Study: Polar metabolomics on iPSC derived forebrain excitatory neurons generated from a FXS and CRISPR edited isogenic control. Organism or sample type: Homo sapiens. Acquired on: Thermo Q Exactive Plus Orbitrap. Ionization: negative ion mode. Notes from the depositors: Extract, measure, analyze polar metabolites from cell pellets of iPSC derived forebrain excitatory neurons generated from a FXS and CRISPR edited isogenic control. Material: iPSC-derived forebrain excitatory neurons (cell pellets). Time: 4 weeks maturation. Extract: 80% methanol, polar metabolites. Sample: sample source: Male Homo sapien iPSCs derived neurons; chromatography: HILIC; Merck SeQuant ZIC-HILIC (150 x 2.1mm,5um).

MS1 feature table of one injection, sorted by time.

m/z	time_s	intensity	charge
152.001	235	9.4e4	-
151.039	235	4.3e4	-
79.956	237	4.7e4	-
240.143	237	3.4e4	-
224.104	238	2.0e5	-
117.020	238	1.5e5	-
134.054	238	5.7e4	-
136.998	238	5.0e4	-
124.039	238	4.0e4	-
134.894	238	3.8e4	-
176.093	238	3.7e4	-
99.044	238	3.4e4	-
115.003	240	1.0e5	-
155.070	240	7.0e4	-
139.014	240	6.4e4	-
215.104	240	5.5e4	-
145.013	240	4.2e4	-
92.013	240	4.0e4	-
125.071	240	3.8e4	-
158.126	240	3.3e4	-
110.071	241	4.3e4	-
204.052	241	4.0e4	-
192.066	241	3.8e4	-
206.068	241	3.8e4	-
135.970	243	1.1e5	-
180.041	243	4.9e4	-
188.082	243	4.2e4	-
163.050	243	3.8e4	-
111.044	243	3.7e4	-
129.018	244	1.1e5	-
228.932	244	9.9e4	-
136.990	244	8.9e4	-
122.966	244	5.6e4	-
72.008	244	4.3e4	-
154.946	244	4.2e4	-
175.025	244	4.2e4	-
188.939	244	4.0e4	-
80.010	244	3.9e4	-
107.060	244	3.9e4	-
178.025	244	3.6e4	-
194.905	245	4.8e4	-
206.046	247	7.7e4	-
106.036	247	6.2e4	-
121.003	247	4.3e4	-
127.075	247	3.7e4	-
199.098	248	6.3e4	-
186.067	248	5.7e4	-
188.082	248	5.6e4	-
176.065	248	4.9e4	-
94.037	248	4.3e4	-
192.088	248	4.3e4	-
221.068	248	4.0e4	-
468.129	249	6.5e4	-
398.087	249	4.4e4	-
216.052	250	5.3e4	-
162.041	250	4.7e4	-
160.087	250	4.5e4	-
190.081	250	4.4e4	-
119.048	250	4.3e4	-
173.065	250	3.7e4	-
217.109	250	3.6e4	-
117.020	251	1.9e5	-
115.039	251	1.7e5	-
115.029	251	1.0e5	-
123.030	251	8.3e4	-
124.014	251	7.4e4	-
103.998	251	6.5e4	-
208.062	251	5.1e4	-
141.020	251	5.0e4	-
109.051	251	4.9e4	-
163.070	251	4.6e4	-
154.025	251	4.4e4	-
136.998	251	4.3e4	-
206.068	251	4.3e4	-
214.092	251	4.2e4	-
130.050	251	3.9e4	-
163.008	251	3.8e4	-
162.959	253	1.5e5	-
198.041	253	4.8e4	-
225.078	253	4.4e4	-
171.030	253	4.4e4	-
129.045	253	4.1e4	-
145.059	253	3.7e4	-
141.029	254	5.3e4	-
93.019	254	4.9e4	-
194.056	254	4.3e4	-
192.077	254	4.0e4	-
188.065	254	3.9e4	-
154.946	254	3.4e4	-
116.071	256	2.1e5	-
139.006	256	4.5e4	-
132.867	257	4.9e4	-
95.979	257	4.7e4	-
99.007	257	3.2e4	-
103.039	258	8.8e4	-
109.003	260	6.1e4	-
312.011	260	5.2e4	-
99.055	260	4.4e4	-
164.001	261	1.2e5	-
187.081	261	7.5e4	-
151.070	261	5.5e4	-
148.070	261	5.5e4	-
124.059	261	5.0e4	-
325.108	261	4.1e4	-
188.082	261	3.8e4	-
174.030	261	3.8e4	-
198.041	261	3.2e4	-
117.020	263	2.2e5	-
220.101	263	1.1e5	-
100.998	263	8.7e4	-
178.072	263	7.2e4	-
149.071	263	6.5e4	-
214.109	263	6.3e4	-
125.071	263	6.2e4	-
124.014	263	5.6e4	-
129.045	263	5.3e4	-
164.057	263	5.2e4	-
121.003	263	5.1e4	-
190.081	263	4.9e4	-
80.010	263	4.6e4	-
119.048	263	4.6e4	-
168.077	263	4.3e4	-
153.066	263	3.9e4	-
163.025	263	3.7e4	-
185.057	263	3.6e4	-
178.081	263	3.6e4	-
254.080	263	3.3e4	-
232.120	263	3.3e4	-
194.905	264	4.6e4	-
168.041	264	4.5e4	-
93.002	264	3.6e4	-
176.093	266	4.8e4	-
132.011	267	1.1e5	-
155.045	267	6.5e4	-
277.084	267	3.4e4	-
233.079	267	3.2e4	-
113.023	269	5.2e4	-
145.059	269	4.4e4	-
192.041	269	3.3e4	-
117.020	270	2.1e5	-
155.001	270	1.4e5	-
79.956	270	7.5e4	-
234.063	270	7.1e4	-
186.041	270	6.8e4	-
137.054	270	6.1e4	-
124.039	270	5.8e4	-
112.970	270	5.4e4	-
163.070	270	5.1e4	-
72.008	270	4.1e4	-
112.003	270	3.8e4	-
220.059	271	1.1e5	-
106.036	271	6.5e4	-
260.052	272	3.4e4	-
240.085	273	1.7e5	-
71.012	273	5.5e4	-
217.084	273	5.5e4	-
123.038	273	5.4e4	-
268.095	273	5.3e4	-
188.082	273	5.3e4	-
124.014	273	4.5e4	-
136.039	273	4.0e4	-
141.091	273	3.5e4	-
117.020	274	1.7e5	-
136.014	274	8.8e4	-
127.014	274	5.0e4	-
92.013	274	4.7e4	-
109.051	274	4.4e4	-
112.984	274	3.6e4	-
156.066	274	3.6e4	-
132.867	274	3.6e4	-
93.027	274	3.4e4	-
322.077	274	3.4e4	-
437.214	276	2.2e5	-
303.081	276	1.1e5	1
146.081	276	1.1e5	-
84.019	276	9.8e4	-
192.077	276	5.8e4	-
141.030	276	5.4e4	-
151.039	276	4.6e4	-
94.037	276	4.5e4	-
84.044	276	4.5e4	-
256.120	276	4.4e4	-
194.056	276	4.1e4	-
88.039	277	2.3e5	-
126.030	277	8.0e4	-
459.197	277	5.4e4	1
121.003	277	5.0e4	-
154.025	277	3.6e4	-
201.041	277	3.5e4	-
243.081	279	1.1e5	-
215.057	279	6.1e4	-
438.218	279	3.5e4	-
214.092	279	3.4e4	-
115.014	280	1.1e5	-
97.003	280	1.0e5	-
137.046	280	1.0e5	-
281.099	280	8.8e4	-
109.003	280	5.7e4	-
176.065	280	5.4e4	-
219.101	280	5.4e4	-
